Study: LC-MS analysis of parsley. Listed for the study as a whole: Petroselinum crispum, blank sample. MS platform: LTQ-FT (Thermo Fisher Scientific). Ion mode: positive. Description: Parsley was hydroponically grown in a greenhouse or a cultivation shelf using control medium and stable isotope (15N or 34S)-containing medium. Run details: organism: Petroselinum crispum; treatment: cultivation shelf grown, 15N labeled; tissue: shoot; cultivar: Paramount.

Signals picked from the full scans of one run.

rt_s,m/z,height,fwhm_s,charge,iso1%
836,1124.1128,1.0e5,11,-,-
836,614.7385,9.6e4,14,-,-
836,560.3238,9.3e4,14,-,-
836,633.1714,9.2e4,8,-,-
836,748.6440,9.1e4,14,-,-
836,675.7490,9.1e4,14,-,-
836,619.1412,8.8e4,9,-,-
836,789.8347,8.5e4,12,-,-
836,677.0191,8.0e4,14,-,-
836,310.0742,7.8e4,6,-,-
836,1122.3608,7.8e4,12,-,-
836,552.8985,7.8e4,17,-,-
836,1382.1682,7.8e4,15,-,-
836,1105.7445,7.3e4,12,-,-
836,520.7129,7.3e4,12,-,-
836,739.1974,7.3e4,8,-,-
836,485.0983,7.2e4,11,-,-
836,457.1680,7.0e4,6,-,-
836,1125.8691,6.7e4,12,-,-
836,612.6473,6.2e4,14,-,-
836,481.1350,6.1e4,12,-,-
836,516.9757,6.0e4,12,-,-
836,519.5861,6.0e4,11,2,34
836,399.1988,5.9e4,8,-,-
836,921.4642,5.7e4,12,-,-
836,520.4620,5.4e4,14,2,50
836,847.0628,5.1e4,12,-,-
836,753.1774,5.1e4,9,-,-
836,480.4931,4.9e4,12,-,-
836,915.2677,4.8e4,6,-,-
836,674.4834,4.8e4,15,-,-
836,518.3397,4.8e4,14,2,99
836,966.1181,4.6e4,17,-,-
836,751.7696,4.6e4,12,-,-
836,517.9670,4.3e4,14,-,-
836,519.9611,4.3e4,12,-,-
836,615.7898,4.3e4,15,-,-
836,957.1319,4.2e4,12,-,-
836,450.5045,4.1e4,14,-,-
836,482.1011,4.0e4,14,-,-
